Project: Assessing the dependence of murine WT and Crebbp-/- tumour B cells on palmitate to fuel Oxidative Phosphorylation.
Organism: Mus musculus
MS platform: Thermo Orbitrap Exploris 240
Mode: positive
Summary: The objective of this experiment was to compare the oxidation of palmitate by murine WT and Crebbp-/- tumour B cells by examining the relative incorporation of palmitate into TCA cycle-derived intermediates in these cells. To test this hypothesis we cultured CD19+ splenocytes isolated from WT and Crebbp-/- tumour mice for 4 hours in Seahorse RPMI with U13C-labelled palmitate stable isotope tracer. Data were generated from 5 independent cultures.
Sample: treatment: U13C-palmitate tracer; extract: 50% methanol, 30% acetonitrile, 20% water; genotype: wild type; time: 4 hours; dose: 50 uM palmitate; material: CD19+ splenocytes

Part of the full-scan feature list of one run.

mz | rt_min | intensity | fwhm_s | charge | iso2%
175.133 | 4.21 | 4.7e4 | 31 | - | -
188.201 | 4.25 | 1.8e5 | 22 | - | -
103.087 | 4.27 | 9.7e5 | 4 | - | -
98.071 | 4.27 | 6.9e5 | 4 | - | -
124.087 | 4.27 | 3.0e5 | 6 | - | -
212.088 | 4.27 | 3.0e5 | 25 | - | -
101.071 | 4.27 | 2.4e5 | 4 | - | -
87.055 | 4.27 | 7.7e4 | 7 | - | -
97.076 | 4.27 | 5.0e4 | 7 | - | -
132.099 | 4.28 | 6.8e4 | 14 | - | -
253.180 | 4.30 | 5.9e4 | 51 | - | -
444.271 | 4.30 | 5.4e4 | 14 | - | -
204.118 | 4.32 | 9.0e4 | 5 | - | -
230.118 | 4.32 | 4.8e4 | 176 | - | -
212.108 | 4.35 | 4.9e4 | 11 | - | -
204.117 | 4.36 | 1.1e5 | 11 | - | -
244.133 | 4.36 | 5.0e4 | 66 | - | -
212.138 | 4.36 | 4.7e4 | 22 | - | -
95.061 | 4.39 | 8.0e5 | 6 | - | -
162.076 | 4.41 | 1.5e5 | 14 | - | -
550.709 | 4.41 | 5.3e4 | 17 | - | -
209.092 | 4.42 | 5.9e4 | 12 | - | -
95.060 | 4.44 | 7.9e5 | 4 | - | -
239.200 | 4.44 | 5.0e4 | 48 | - | -
212.105 | 4.46 | 7.5e4 | 7 | - | -
241.216 | 4.47 | 9.5e4 | 126 | - | -
85.076 | 4.49 | 4.0e5 | 4 | - | -
204.116 | 4.49 | 2.8e5 | 10 | - | -
103.087 | 4.49 | 2.6e5 | 5 | - | -
179.005 | 4.49 | 7.0e4 | 12 | - | -
204.136 | 4.49 | 5.6e4 | 15 | - | -
206.135 | 4.50 | 1.1e5 | 13 | - | -
85.029 | 4.50 | 8.5e4 | 14 | - | -
127.073 | 4.50 | 5.6e4 | 15 | - | -
406.203 | 4.50 | 5.2e4 | 18 | - | -
184.064 | 4.52 | 5.3e4 | 14 | - | -
145.050 | 4.52 | 4.9e4 | 16 | - | -
194.084 | 4.53 | 7.4e5 | 6 | - | -
487.284 | 4.53 | 7.5e4 | 20 | - | -
204.118 | 4.55 | 2.9e5 | 7 | - | -
